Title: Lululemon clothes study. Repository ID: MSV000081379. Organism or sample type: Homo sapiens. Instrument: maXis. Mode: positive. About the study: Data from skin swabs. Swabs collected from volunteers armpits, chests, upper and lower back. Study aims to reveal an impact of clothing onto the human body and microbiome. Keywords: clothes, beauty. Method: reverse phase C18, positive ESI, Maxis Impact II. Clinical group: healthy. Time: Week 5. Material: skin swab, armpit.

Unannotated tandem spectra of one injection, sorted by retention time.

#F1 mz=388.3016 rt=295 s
130.0480:13 140.1148:10 144.1007:10 151.0801:11 218.1107:14 227.1254:13 245.8710:17 260.9178:15 267.0526:13 308.9005:11 310.9515:12 311.2157:14 316.8503:13 325.1607:11 361.3964:12 371.1226:16 380.0339:11 388.3072:100

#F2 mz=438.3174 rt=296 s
93.0696:6 127.1054:6 136.1217:8 137.0550:7 161.1637:6 175.1498:8 177.1268:7 189.1286:6 206.0782:8 238.1471:6 251.1603:6 271.9231:8 278.2184:9 281.0957:6 369.2633:7 385.2570:7 436.2949:7 438.3228:100

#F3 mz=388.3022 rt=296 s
85.0280:14 87.0288:7 118.0299:5 123.1138:4 144.1017:6 145.0533:4 155.0589:6 191.1827:5 209.1855:4 227.1227:6 228.2006:5 256.8798:4 307.0406:6 329.1727:4 351.0332:5 365.1609:4 380.0175:5 388.3055:100

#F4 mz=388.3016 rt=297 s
85.0267:13 113.0212:8 145.0484:9 185.1319:7 205.8606:6 216.1028:8 222.0926:9 229.0705:6 256.8826:7 281.0686:7 287.1307:6 311.2032:6 311.2384:8 329.2337:6 329.8953:7 386.2186:6 386.3947:7 388.3048:100

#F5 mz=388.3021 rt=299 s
85.0302:7 103.0429:9 107.0865:8 121.0301:10 146.0504:9 153.0517:7 157.0715:8 189.0409:7 191.0313:7 215.1322:7 223.1031:7 275.8516:8 288.8683:8 290.9638:7 367.8640:10 371.2022:10 378.4235:7 388.3070:100

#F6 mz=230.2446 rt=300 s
105.0419:20 123.0808:18 159.1150:13 172.9510:32 189.1809:18 197.0624:29 214.0182:15 230.2455:100

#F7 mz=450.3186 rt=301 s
91.0634:53 95.0863:72 107.0826:77 144.1005:58 184.1149:60 191.1059:53 193.1153:70 219.0556:53 221.0438:58 247.0932:65 256.9983:74 267.1598:56 276.1763:58 291.1647:100 321.1758:65 325.0706:91 336.1945:58 408.2745:63

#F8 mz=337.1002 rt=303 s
94.8958:56 171.1220:88 173.0893:30 184.8962:81 185.0126:40 237.1858:63 238.1160:44 250.0628:60 264.0141:40 269.0666:63 269.1678:74 284.1755:14 306.1056:63 315.1468:98 321.1499:47 334.8911:100 335.2229:47

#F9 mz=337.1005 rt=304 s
179.1174:43 185.9105:100 202.1007:63 218.1542:83 226.1503:56 291.1369:56 293.9846:63 295.0543:43 308.3818:57 310.9190:54 312.3709:67 318.2136:39 320.2300:44 321.2037:44 326.1732:69 330.9272:35 335.1612:69 335.1903:43

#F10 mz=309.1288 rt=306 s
91.0517:14 107.0843:15 135.0780:11 161.0219:11 197.0702:12 211.9280:20 218.8753:13 245.0308:11 249.1912:12 265.1804:13 284.9515:11 299.1216:10 300.2110:13 305.0856:11 307.1134:13 307.1553:9 307.2007:16 309.1276:100

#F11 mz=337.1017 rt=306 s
175.0257:16 203.1040:11 209.0474:11 212.9207:18 214.1312:13 244.1182:14 260.1615:15 269.0601:14 273.1885:14 281.0920:11 281.1454:15 293.2302:14 305.1169:12 331.1552:10 335.1682:13 335.2204:16 335.2464:13 337.1052:100

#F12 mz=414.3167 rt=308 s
85.0302:7 139.0134:8 161.1409:7 183.0920:8 185.0861:7 187.1318:9 193.1981:8 201.0208:7 227.1309:8 247.1962:10 297.2410:7 300.1494:8 317.2260:7 322.9373:9 378.9700:8 383.9486:8 390.1821:9 414.3210:100

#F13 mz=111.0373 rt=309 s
88.0220:60 90.9476:67 96.0111:100 97.0088:91 100.0132:93 107.9541:53

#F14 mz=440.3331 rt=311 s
105.0684:28 123.0433:28 191.0536:20 227.0592:21 241.1224:28 249.9754:25 258.2321:19 285.0835:27 338.1070:24 349.0181:25 369.1414:23 379.2963:20 403.8563:23 424.2254:30 432.2119:29 438.1501:25 438.1938:100 438.3242:36

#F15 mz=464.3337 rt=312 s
91.0500:16 131.0877:17 144.1003:31 157.0541:20 173.1315:16 179.0749:15 191.0946:17 191.1221:16 206.1496:20 297.1620:17 319.1798:20 337.3233:18 343.2082:15 397.1403:16 408.6725:22 409.1678:16 443.2650:20 464.3370:100

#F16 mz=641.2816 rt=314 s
223.0492:23 228.0558:18 228.1310:20 262.0729:18 263.0770:30 267.0841:21 283.0777:17 302.0945:19 340.1192:18 356.2006:18 371.1326:20 453.1752:29 454.1832:19 471.1938:32 542.7938:19 587.0034:18 601.2939:19 641.2863:100

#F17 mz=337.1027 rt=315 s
135.1105:11 203.0219:11 209.1915:16 224.0379:11 228.1313:18 242.1249:10 256.0854:12 259.1668:17 261.0522:13 279.1790:16 298.1411:11 304.1682:15 305.1693:11 310.1574:11 321.8893:10 335.1612:12 335.2129:24 337.1015:100

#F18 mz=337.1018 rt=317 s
151.0381:14 173.0083:19 190.1158:18 223.1387:13 229.0588:17 245.0685:15 276.2122:16 284.8578:13 303.0163:15 303.0545:14 305.1416:14 308.1582:16 315.1544:17 320.9113:18 333.0392:13 335.1395:14 335.2143:34 337.1014:100

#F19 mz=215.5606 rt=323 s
105.0114:12 105.0331:100 106.0281:19 160.9896:37 179.0007:27 183.1005:16 183.9800:15 195.0450:40 195.9933:7 197.0178:14 204.0463:20 204.0639:15 212.9854:18

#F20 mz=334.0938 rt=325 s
105.0346:37 106.0344:3 149.0597:100 150.0633:20 160.9904:16 178.9690:3 179.0029:8 193.0162:3 197.0129:10 215.0245:10 249.0445:4 267.0575:4 273.0747:3 285.0682:4 285.1447:3 286.0736:3 319.0565:3 334.0980:80

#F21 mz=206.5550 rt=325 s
104.8463:9 105.0330:100 105.0544:13 106.0200:9 106.0422:10 107.0416:9 137.0136:6 160.9922:6 165.1119:7 166.0960:5 176.9685:7 179.0014:13 193.2265:6 194.9494:6 195.0429:9 195.0483:6 197.0115:26 204.0633:6

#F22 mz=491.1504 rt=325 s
105.0328:27 106.0385:7 149.0599:30 150.0616:7 160.9900:7 178.9986:4 197.0109:4 215.0251:6 267.0540:5 273.0757:6 334.0987:100 335.1039:22 336.0900:4 371.0836:10 372.0842:4 389.0944:5 475.1089:23 476.1130:6

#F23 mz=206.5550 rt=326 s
105.0321:100 105.0848:19 141.0923:9 160.9894:20 162.0025:15 163.9952:4 178.9954:10 180.0065:13 188.9728:15 189.1289:13 194.0353:14 197.0095:60 198.0112:14

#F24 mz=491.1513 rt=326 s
133.0998:10 149.0430:10 149.0609:14 160.1215:10 197.0205:11 245.1344:10 267.1013:10 273.0807:11 324.1880:10 329.2419:10 332.6547:12 334.0967:100 335.1024:12 337.0983:16 371.0735:22 407.0202:10 457.6915:10 476.1081:14

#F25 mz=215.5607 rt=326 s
99.0803:21 105.0358:100 106.0403:21 160.9946:25 179.0031:21 179.1072:19 191.0041:17 191.9659:17 195.0547:32 195.1048:29 197.0135:31 200.1384:17 205.0820:22

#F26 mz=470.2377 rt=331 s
85.0282:44 109.1051:39 141.0209:41 150.1361:43 199.0222:80 257.2301:100 279.2619:46 292.8585:43 298.1614:44 327.1051:41 333.0169:51 335.1317:60 336.8620:51 344.1675:54 353.2487:40 391.8551:41 409.0583:50 435.3324:71

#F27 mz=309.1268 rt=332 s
249.1062:61 258.8684:49 266.8758:29 268.1526:63 290.1384:88 293.1721:39 301.8625:100 307.1901:34

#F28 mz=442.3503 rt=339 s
85.0139:19 85.0323:19 107.0044:15 195.0466:16 214.0535:15 223.0740:16 234.0901:15 241.1413:26 270.0159:22 271.3199:21 301.0859:15 306.9158:16 309.0162:17 365.2228:18 397.1691:18 411.0160:16 440.2567:22 442.3517:100

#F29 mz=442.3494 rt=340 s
85.0297:12 91.0539:5 95.0806:9 119.0796:6 145.0585:6 179.1472:6 239.2389:6 243.8671:7 245.2186:7 279.2362:5 303.1660:6 336.1873:6 345.0523:5 386.1650:7 395.9354:6 396.8672:5 399.0164:5 442.3552:100

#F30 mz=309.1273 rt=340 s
95.0903:33 165.0886:24 173.0165:28 175.0526:28 179.1472:28 187.0586:21 192.1315:23 221.0498:17 229.0562:31 263.1453:17 268.1895:23 272.8833:20 289.0956:18 293.1873:20 293.2126:35 293.2414:21 307.2610:19 309.1294:100

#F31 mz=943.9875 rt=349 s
231.1461:28 233.0788:19 243.1300:19 257.1574:20 271.1354:23 329.1184:34 433.2592:25 453.0498:19 581.3436:21 593.2933:26 604.9922:27 702.7376:20 720.5984:23 747.5432:22 787.5791:19 805.1410:21 926.4517:19 943.9827:100

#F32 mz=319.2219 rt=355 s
137.0972:15 163.0783:21 167.0054:12 181.0419:15 202.0445:12 227.1282:23 262.1177:15 267.0946:13 301.2099:18 305.6676:7 317.2016:15 319.2236:100

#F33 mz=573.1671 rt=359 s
143.0647:9 213.1158:9 233.0821:9 242.2491:9 277.1002:10 310.1754:9 315.2147:10 372.2238:9 376.1570:10 378.6756:9 383.2219:10 389.1248:9 393.7703:10 398.8727:9 417.1342:10 530.8079:9 571.3710:11 573.1731:100

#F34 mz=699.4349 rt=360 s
339.1501:23 388.2326:21 398.8517:29 437.2178:25 464.3516:27 483.3425:23 499.3618:21 505.7638:24 511.3416:24 512.3522:21 612.2870:22 636.2592:21 658.3545:22 661.4905:25 695.9742:24 697.3965:52 697.4055:40 699.4441:100

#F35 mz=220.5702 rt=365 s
94.0732:15 105.0326:100 109.1114:23 160.9916:24 161.0901:20 163.0735:24 167.9173:17 179.0000:44 197.0118:17 198.0107:18 200.0657:25 209.0651:40 214.9947:15 215.0198:56 216.0298:21

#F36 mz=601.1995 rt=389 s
97.0989:14 99.1168:14 158.0315:13 175.1051:13 209.1543:12 233.0783:14 234.0743:13 307.0861:11 347.1748:16 355.1835:15 369.1678:12 382.8920:12 437.5106:14 479.1660:20 513.2496:14 532.7964:13 598.3201:19 601.2039:100

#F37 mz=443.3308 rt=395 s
90.9756:17 248.0762:19 257.0388:24 279.2184:16 309.1616:15 327.3102:25 364.1408:19 401.1577:19 408.1643:16 410.4326:21 419.0019:22 423.1661:19 425.1841:17 425.2909:32 437.2386:17 441.1784:17 441.3268:20 443.3327:100

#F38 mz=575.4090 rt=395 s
85.0631:13 99.0412:15 138.0614:16 285.1765:14 317.0869:14 330.9447:16 337.2054:12 349.0986:12 377.1724:12 383.1559:17 390.2559:12 416.1655:12 425.6606:15 430.2046:12 500.1986:12 513.1940:15 572.3027:14 575.4110:100

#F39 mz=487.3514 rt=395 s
107.0492:100 161.1304:54 171.1167:61 200.1150:73 221.0696:59 297.0824:49 309.2352:66 379.1940:100 420.2911:49 427.2357:51 446.0945:59 446.7298:90 449.3222:56 457.1444:51 470.3443:61 476.2669:95 484.3323:63 485.3453:85

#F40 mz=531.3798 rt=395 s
184.0764:14 189.1144:17 211.1457:17 215.1639:18 253.2122:16 263.2346:13 270.1782:19 291.1908:15 292.1975:15 317.2997:17 386.1438:15 424.4740:16 465.8117:15 466.8137:15 512.4092:15 514.3586:14 529.3757:15 531.3858:100

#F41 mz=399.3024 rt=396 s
149.1300:92 175.1100:81 211.0388:88 215.0209:65 219.8161:88 223.1265:69 267.1752:77 297.0688:77 310.8344:96 321.1356:100 331.1769:77 355.1227:69 375.1950:77 377.0218:65 379.1245:77 383.1679:96 383.2732:77 397.2864:88

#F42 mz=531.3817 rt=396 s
161.1255:15 169.0132:22 175.1442:15 177.0576:21 289.1894:12 305.1203:17 331.1877:16 339.1026:12 357.2050:11 359.6555:20 369.1364:12 393.1610:13 395.4864:17 464.1802:20 503.8445:16 505.3118:13 511.3283:12 531.3834:100

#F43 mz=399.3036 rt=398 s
170.9923:61 193.9798:88 235.2094:37 282.2727:41 283.8542:71 288.2733:90 296.2843:49 301.0924:39 306.0856:39 313.0865:49 335.1473:46 339.2614:63 380.8376:56 381.1797:51 384.3317:66 397.1170:39 397.1845:39 397.2957:100

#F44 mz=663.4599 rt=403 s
122.1013:4 269.1642:4 288.9182:3 293.1684:3 322.1102:4 339.0362:3 350.9352:4 365.1294:3 375.2061:4 503.8930:4 538.1956:5 599.3219:5 608.4096:5 627.4135:4 631.3704:3 638.9088:4 661.7205:4 663.4614:100

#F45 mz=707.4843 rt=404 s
209.0787:5 267.1488:6 272.1160:6 309.2245:6 467.3083:5 480.0945:6 491.2153:8 495.4794:7 513.2388:6 549.0887:7 599.7071:7 615.0739:6 623.4269:7 634.3864:6 656.3014:6 657.9452:7 663.0941:6 707.4880:100

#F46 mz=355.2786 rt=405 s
141.0892:28 209.0470:16 223.1143:18 240.9141:18 244.8900:19 286.1693:21 288.9182:18 322.3460:25 338.8528:13 353.1508:11 353.1770:21 353.3155:11 355.2820:100

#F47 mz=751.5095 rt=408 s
157.1213:10 209.1483:9 223.1654:9 245.0184:12 259.0770:8 355.0104:9 416.2230:11 431.2426:12 439.2737:8 441.2585:10 574.2729:8 593.3463:9 731.3403:11 748.5831:8 748.9045:7 749.4591:8 749.7386:8 751.5135:100

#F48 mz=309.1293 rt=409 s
254.8343:11 272.2281:3 274.8664:12 275.2396:7 276.8675:9 291.1196:9 291.1502:13 291.2521:10 293.1721:9 293.1960:7 309.1322:100

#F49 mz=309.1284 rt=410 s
206.2010:15 236.2056:19 251.1728:17 252.9275:23 280.1515:12 288.0496:20 293.1998:16 299.1116:17 309.1324:100

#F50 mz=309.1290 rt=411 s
121.0432:18 173.0135:11 173.2152:4 220.8864:10 245.0683:12 280.8785:10 286.0521:17 307.1525:12 309.1281:100

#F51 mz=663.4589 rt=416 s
109.0883:4 184.0709:6 209.1565:5 217.0990:4 239.1432:5 307.1897:4 317.2073:5 319.1647:6 378.1552:5 530.6821:5 554.1449:5 602.7591:4 607.3392:4 639.3972:4 643.4927:6 660.5121:8 661.4900:5 663.4636:100

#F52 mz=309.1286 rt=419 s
151.1187:14 250.1100:8 266.2028:13 272.8560:18 276.2085:12 286.0215:13 291.2318:11 293.2915:12 294.0560:6 304.1852:9 307.2250:14 307.2634:12 309.1311:100

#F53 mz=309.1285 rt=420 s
167.1104:16 181.0440:17 181.1539:21 193.0981:16 207.1684:14 210.9723:16 218.8634:16 230.2112:19 264.8269:19 277.2122:14 285.1834:12 293.2949:13 303.1788:16 304.1922:18 307.2333:17 309.1303:100

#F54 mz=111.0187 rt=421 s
88.0010:92 88.0216:92 100.0087:53 107.0121:100 109.0155:92

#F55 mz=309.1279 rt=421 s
117.0924:23 174.9465:15 211.2007:22 223.2096:17 249.2538:18 255.2507:19 268.3024:19 271.8468:10 272.0143:10 272.2607:5 279.2350:10 293.2742:13 296.0157:19 307.1165:14 307.1863:19 307.2271:16 307.3260:8 309.1313:100

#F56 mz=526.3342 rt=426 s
241.2363:73 263.0799:65 276.1591:67 289.1625:58 309.2006:67 311.1964:65 337.2022:60 353.0506:67 400.8712:75 403.2391:65 462.8085:70 502.0405:60 508.3743:53 509.3761:78 523.3228:53 523.5916:53 523.8376:100 524.1750:58

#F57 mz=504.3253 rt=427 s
85.1000:14 85.1220:16 89.0580:17 107.0679:16 133.0857:15 177.1081:21 182.1257:15 199.2289:16 231.1249:16 280.1881:20 284.9283:20 298.1652:22 391.1935:17 391.7452:16 465.1122:16 501.3709:17 501.8186:29 504.3276:100

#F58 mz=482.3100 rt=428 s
131.0717:13 181.0872:9 189.0546:11 194.9988:10 202.9965:12 210.1115:9 221.1382:20 250.1072:9 282.9251:11 286.9827:10 327.2101:12 373.2094:10 379.1289:10 382.9854:11 421.2357:9 464.2625:9 472.8321:11 482.3134:100

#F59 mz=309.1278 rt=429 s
203.0192:13 214.8403:15 215.0563:13 219.8696:14 263.2385:16 275.2302:11 285.9546:12 299.8699:15 307.1452:9 309.1296:100

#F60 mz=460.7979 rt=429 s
87.0436:92 89.0543:64 120.9644:58 134.0939:83 163.1188:58 163.1518:75 225.0527:61 283.1697:92 285.2714:81 351.2273:100 351.7089:72 374.3513:72 378.2299:75 393.2209:100 423.2491:67 435.0478:56 450.3214:100 459.2641:67

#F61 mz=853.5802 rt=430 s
182.0664:5 251.2008:3 263.1637:4 279.1553:5 307.1482:4 394.1330:3 426.7215:4 471.2606:3 490.3644:3 509.3487:3 581.3475:3 742.5845:3 806.5192:3 831.8601:3 849.6412:8 850.3359:3 850.6313:4 853.5879:100

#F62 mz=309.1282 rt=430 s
119.0835:19 161.0954:15 218.8589:18 235.2452:12 239.0542:14 277.2189:6 307.1516:11 309.1301:100

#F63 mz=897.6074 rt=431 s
109.0635:25 135.1196:30 137.1714:18 262.9990:20 311.1504:26 313.1207:20 334.1298:18 354.9613:18 425.2459:25 426.2321:26 580.3684:18 587.3989:22 638.5068:18 692.0973:20 721.3942:20 877.5657:21 893.6915:20 897.6054:100

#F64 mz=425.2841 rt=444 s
151.1069:6 251.0659:4 253.0895:4 255.9872:4 272.2454:4 326.3933:4 326.9044:3 347.3198:4 365.1842:5 410.4221:4 422.1769:2 423.2087:2 423.3152:3 425.2874:100

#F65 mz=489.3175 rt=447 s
85.1039:23 89.0621:23 166.0933:25 254.1429:16 266.0806:18 337.2108:16 366.6934:16 368.7288:17 373.2050:21 376.2003:21 393.1826:19 394.3998:19 420.2158:19 420.2443:18 438.7455:18 487.3549:33 487.3989:21 489.3246:100

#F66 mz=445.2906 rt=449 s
89.0562:68 105.0336:82 133.0835:93 156.1818:55 214.1462:50 217.0968:57 327.1597:73 380.8838:43 399.2625:59 403.7677:57 410.3531:50 420.7210:55 421.9514:45 435.2930:73 436.5238:55 442.7580:84 443.3368:52 445.2957:100

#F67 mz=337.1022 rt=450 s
195.0989:4 203.1441:10 203.9112:9 215.1440:5 227.0889:8 235.0411:8 239.1348:6 261.0363:4 261.1200:3 263.1772:8 304.8774:9 306.8592:10 316.1381:7 328.3676:8 335.2546:9 335.2818:4 335.3220:10 337.1047:100

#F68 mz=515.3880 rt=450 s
258.1870:17 280.0517:17 290.1967:28 296.1297:28 302.8016:22 434.2674:17 445.1119:19 451.1108:23 468.0076:15 471.1925:13 473.7248:27 500.3648:19 513.3453:15 515.3891:100

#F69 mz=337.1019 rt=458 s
236.1445:7 275.2538:11 295.8658:16 313.2129:10 330.8875:5 333.0974:12 333.8647:9 335.1760:10 335.2635:14 337.1046:100

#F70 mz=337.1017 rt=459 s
151.1069:19 171.0157:5 279.1995:14 320.8832:16 331.2161:21 337.1015:100

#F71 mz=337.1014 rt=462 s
260.8623:74 285.7220:100 299.2664:44 331.8842:74 335.2449:85

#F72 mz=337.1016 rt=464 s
184.8882:18 248.8802:29 267.9181:12 297.9106:15 311.0313:11 319.3183:12 337.1056:100

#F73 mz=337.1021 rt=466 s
136.0035:15 167.1471:15 225.1070:19 245.1065:15 278.8238:8 291.1547:12 307.2751:11 321.2084:10 335.2570:13 337.1051:100

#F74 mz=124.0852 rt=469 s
123.0881:16 124.0435:14 124.0866:100
